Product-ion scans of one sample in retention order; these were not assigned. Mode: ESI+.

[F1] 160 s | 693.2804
strong (>30%): 143.0702 144.0733 185.0811 203.0897 221.1014
medium (5-30%): 97.0272 145.0469 155.0687 279.1455 383.1501

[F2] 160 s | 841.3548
strong (>30%): 143.0698 203.0902
medium (5-30%): 97.0292 127.0393 145.0497 173.0827 185.0800 204.0957 221.0998 279.1400

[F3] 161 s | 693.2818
strong (>30%): 143.0692 185.0794 203.0907 221.1022
medium (5-30%): 97.0288 186.0767 204.0908 279.1406 383.1545 441.1993

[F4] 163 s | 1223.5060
strong (>30%): 143.0686 203.0880 221.0989 279.1406 383.1535 441.1959
medium (5-30%): 144.0739 222.1014 325.1049 603.2479

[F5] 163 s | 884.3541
strong (>30%): 143.0709 185.0795 203.0960 221.1029 383.1498
medium (5-30%): 222.1049 279.1425 325.1153 384.1596 441.1897

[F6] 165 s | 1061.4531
strong (>30%): 143.0689 185.0815 203.0908 221.1014 441.1976
medium (5-30%): 97.0295 144.0699 261.1368 279.1437 383.1543

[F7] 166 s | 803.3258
strong (>30%): 143.0705 203.0901 221.1013
medium (5-30%): 127.0377 145.0492 163.0601 185.0819 279.1442 383.1524 441.1913

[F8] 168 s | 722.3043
strong (>30%): 143.0699 185.0762 203.0900 221.1010
medium (5-30%): 97.0278 144.0711 279.1413 325.1133 383.1452 441.1796

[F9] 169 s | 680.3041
strong (>30%): 143.0692 185.0788
medium (5-30%): 119.0659 144.0701 161.0794 186.0820 201.1106 203.0898 243.1164 261.1303

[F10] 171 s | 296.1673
strong (>30%): 120.0819 136.0747
medium (5-30%): 84.0794 119.0505 130.0847 137.0798 186.0864 189.1578 191.1197 272.1642

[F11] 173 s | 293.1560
strong (>30%): 147.0431
medium (5-30%): 84.0833 86.0964 119.0485 123.0418 127.0980 136.0755 188.0711 220.1326 293.1539

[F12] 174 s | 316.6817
strong (>30%): 180.0990 239.1469
medium (5-30%): 116.0679 154.0830 169.1327 195.1102 198.1110 211.1518 240.1490 256.1710

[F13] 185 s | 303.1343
strong (>30%): 195.0920
medium (5-30%): 107.0837 117.0570 159.0931 182.0831 183.0888 196.0961 206.0841 207.0919 239.0825

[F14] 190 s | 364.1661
strong (>30%): 202.1058
medium (5-30%): 86.0978 172.0669 184.0952 203.1100 263.0672 263.1389 265.0845 291.0632 293.0780

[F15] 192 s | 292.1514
strong (>30%): 147.1224 235.0716 263.0676 265.0825
medium (5-30%): 171.0431 173.1020 207.0807 219.0795 237.0900 247.0708

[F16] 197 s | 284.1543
strong (>30%): 157.1077 219.0814 263.0683 265.0828
medium (5-30%): 131.1268 207.0769 235.0766 237.0902 247.0715 264.0727

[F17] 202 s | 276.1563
strong (>30%): 114.1022 131.1283 157.1076 263.0681 265.0840
medium (5-30%): 219.0786 235.0737 237.0895 247.0746 266.0881

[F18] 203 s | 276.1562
strong (>30%): 157.1073 263.0686 265.0848
medium (5-30%): 114.1027 131.1284 219.0799 235.0735 237.0910 247.0742 264.0704

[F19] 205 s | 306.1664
strong (>30%): 114.1037 131.1298 157.1070 293.0763
medium (5-30%): 98.0597 160.0719 201.0567 237.0877 261.0541 265.0830

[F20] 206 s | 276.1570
strong (>30%): 131.1287 157.1075 263.0683 265.0839
medium (5-30%): 114.1029 219.0793 235.0739 237.0891 247.0734 266.0876

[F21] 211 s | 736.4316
strong (>30%): 133.0858 177.1098 719.4162 736.4401
medium (5-30%): 89.0601 111.0428 137.0601 199.0952 287.1430 305.1577

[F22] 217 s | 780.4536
strong (>30%): 133.0853 155.0692 177.1108 763.4331
medium (5-30%): 89.0610 111.0426 175.0978 229.1512 764.4348 780.4584

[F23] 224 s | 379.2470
strong (>30%): 89.0619 120.0818 133.0863 177.1126
medium (5-30%): 155.0714 218.1375 221.1331 233.1654 251.0769 317.1739

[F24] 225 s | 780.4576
strong (>30%): 133.0851 177.1111
medium (5-30%): 87.0449 89.0616 155.0704 221.1392 287.1471 763.4247 764.4294 780.4541

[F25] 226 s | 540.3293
strong (>30%): 89.0611 133.0869 177.1132 195.1211 199.0962 239.1491 243.1219 283.1739 287.1503
medium (5-30%): 305.1574

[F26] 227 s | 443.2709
strong (>30%): 133.0868
medium (5-30%): 89.0614 99.0430 129.0553 129.1024 137.0677 155.0692 177.1123 185.1624 221.1368

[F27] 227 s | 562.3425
strong (>30%): 133.0852 177.1100
medium (5-30%): 89.0602 155.0704 178.1152 195.1236 239.1486 243.1226 283.1744 327.1972

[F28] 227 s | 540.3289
strong (>30%): 89.0606 133.0858 155.0704 177.1135 195.1228 239.1465 243.1236 305.1619
medium (5-30%): 327.1933 349.1819

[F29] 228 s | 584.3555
strong (>30%): 133.0854 177.1100 195.1234 229.1549 239.1488 283.1725 287.1477 303.1706 331.1715
medium (5-30%): 327.2000

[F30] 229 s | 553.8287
strong (>30%): 133.0860 177.1104 303.1690
medium (5-30%): 89.0610 155.0685 199.0955 215.1377 217.1185 239.1442 243.1216

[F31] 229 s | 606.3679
strong (>30%): 133.0858 177.1107 195.1229
medium (5-30%): 155.0689 221.1380 239.1462 243.1194 283.1709 287.1444 375.1988

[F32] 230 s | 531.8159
strong (>30%): 133.0849 177.1115 195.1220
medium (5-30%): 89.0595 111.0452 155.0721 199.0953 239.1443 243.1191 283.1764

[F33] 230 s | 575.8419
strong (>30%): 133.0856 177.1116 283.1742
medium (5-30%): 195.1202 199.0951 239.1460 243.1213 287.1479 327.1957 371.2292

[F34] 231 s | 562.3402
strong (>30%): 133.0856 177.1112
medium (5-30%): 89.0606 155.0688 195.1222 199.0932 239.1483 243.1199 287.1482 331.1712

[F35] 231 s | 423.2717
strong (>30%): 133.0861 180.1013
medium (5-30%): 89.0599 124.0755 177.1096 181.1035 208.0957 303.1674 304.1714
weak (<5%): 221.1381

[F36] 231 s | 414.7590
strong (>30%): 89.0611 133.0863 177.1082 180.1021
medium (5-30%): 131.0695 134.0848 195.1245 221.1307 274.1128 379.2924

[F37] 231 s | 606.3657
strong (>30%): 133.0859 177.1108 239.1470 283.1744 331.1705
medium (5-30%): 195.1208 221.1367 243.1189 287.1476 375.1967

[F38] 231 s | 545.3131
strong (>30%): 89.0602 133.0855 177.1101 195.1195 199.0956 243.1220 287.1478 329.1748
medium (5-30%): 155.0703 331.1811

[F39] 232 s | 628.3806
strong (>30%): 133.0856 177.1117
medium (5-30%): 195.1228 199.0947 221.1371 239.1471 243.1210 283.1740 287.1454 371.2231

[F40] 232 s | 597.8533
strong (>30%): 133.0852 177.1106
medium (5-30%): 89.0592 155.0709 195.1201 199.0962 239.1471 243.1184 283.1714 331.1737

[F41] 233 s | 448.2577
strong (>30%): 133.0862 177.1089
medium (5-30%): 83.0505 87.0458 89.0607 99.0461 173.0789 175.0940 222.1368 283.1691

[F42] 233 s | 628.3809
strong (>30%): 133.0855 177.1117 239.1478 283.1742
medium (5-30%): 89.0608 243.1223 287.1465 327.2001 331.1746 375.1996

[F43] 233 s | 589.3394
strong (>30%): 133.0853 177.1103 243.1224 261.1317
medium (5-30%): 89.0608 217.1016 239.1476 287.1477 331.1719 349.1829

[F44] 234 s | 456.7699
strong (>30%): 99.0443 133.0867 177.1094
medium (5-30%): 89.0613 155.0713 175.0957 199.0977 221.1396 229.1552 239.1477

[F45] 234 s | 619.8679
strong (>30%): 133.0849 177.1114 239.1467 283.1740 287.1460
medium (5-30%): 89.0583 195.1212 199.0948 327.1998 331.1748

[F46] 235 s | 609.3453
strong (>30%): 133.0854 177.1111
medium (5-30%): 89.0603 155.0689 195.1210 199.0938 239.1464 243.1210 283.1720 287.1466

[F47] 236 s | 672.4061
strong (>30%): 133.0849 177.1104 239.1470 283.1725
medium (5-30%): 89.0597 221.1373 243.1200 287.1460 327.1989 371.2258

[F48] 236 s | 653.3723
strong (>30%): 133.0848 177.1101
medium (5-30%): 89.0597 195.1210 239.1484 243.1211 283.1725 287.1462 327.1968 371.2238

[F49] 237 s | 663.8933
strong (>30%): 133.0860 177.1108
medium (5-30%): 195.1205 199.0945 239.1460 283.1716 287.1465 327.1989 331.1714 371.2249

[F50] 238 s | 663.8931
strong (>30%): 89.0614 133.0860 177.1123 283.1743
medium (5-30%): 195.1251 221.1385 239.1498 287.1479 327.2019 415.2581

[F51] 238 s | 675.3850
strong (>30%): 133.0874 177.1128
medium (5-30%): 89.0619 195.1237 239.1485 283.1757 287.1496 305.1568 327.2005 375.2022

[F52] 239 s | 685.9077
strong (>30%): 133.0858 177.1113 283.1736
medium (5-30%): 89.0611 221.1372 239.1488 287.1493 327.2005 331.1753 375.2012

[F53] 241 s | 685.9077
strong (>30%): 133.0856 177.1110
medium (5-30%): 89.0612 221.1363 239.1473 243.1220 283.1731 327.1985 331.1726 371.2245

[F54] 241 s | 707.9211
strong (>30%): 133.0862 177.1115 283.1732
medium (5-30%): 89.0590 221.1352 239.1484 243.1202 287.1453 327.2010 371.2303

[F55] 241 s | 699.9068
strong (>30%): 133.0857 177.1127
medium (5-30%): 89.0607 221.1368 239.1474 283.1743 287.1482 327.2005 349.1830 481.2629

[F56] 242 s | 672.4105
strong (>30%): 133.0854 177.1109
medium (5-30%): 89.0618 239.1469 243.1217 283.1727 287.1452 327.1990 331.1718 371.2276

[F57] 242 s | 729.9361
strong (>30%): 133.0858 177.1116
medium (5-30%): 89.0589 221.1394 239.1480 243.1233 283.1744 327.2023 371.2288 459.2794

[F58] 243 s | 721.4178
strong (>30%): 133.0855 177.1111
medium (5-30%): 89.0605 221.1382 239.1486 283.1744 327.2017 349.1822 375.2009 481.2643

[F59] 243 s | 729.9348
strong (>30%): 133.0866 177.1124
medium (5-30%): 221.1363 239.1501 265.1635 283.1746 327.2013 371.2284 415.2556 419.2259

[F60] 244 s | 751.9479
strong (>30%): 133.0854 177.1102 283.1706
medium (5-30%): 89.0610 221.1383 239.1469 327.1988 331.1709 371.2237 459.2745

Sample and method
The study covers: Homo sapiens, Bacteria
Acquired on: Orbitrap Fusion
Study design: Fecal samples from patients with ulcerative colitis of varying endoscopic severity were profiled by metabolomics and TMT metaproteomics. The design compares severity groups (UC 1 to 5) based on clinical endoscopic scores.
Preparation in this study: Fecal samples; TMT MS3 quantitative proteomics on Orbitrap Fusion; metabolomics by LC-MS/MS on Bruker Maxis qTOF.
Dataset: UC Severity Multiomics MSV000082094
Keywords: Ulcerative Colitis, Metaproteomics, Quantitative Proteomics
Accession: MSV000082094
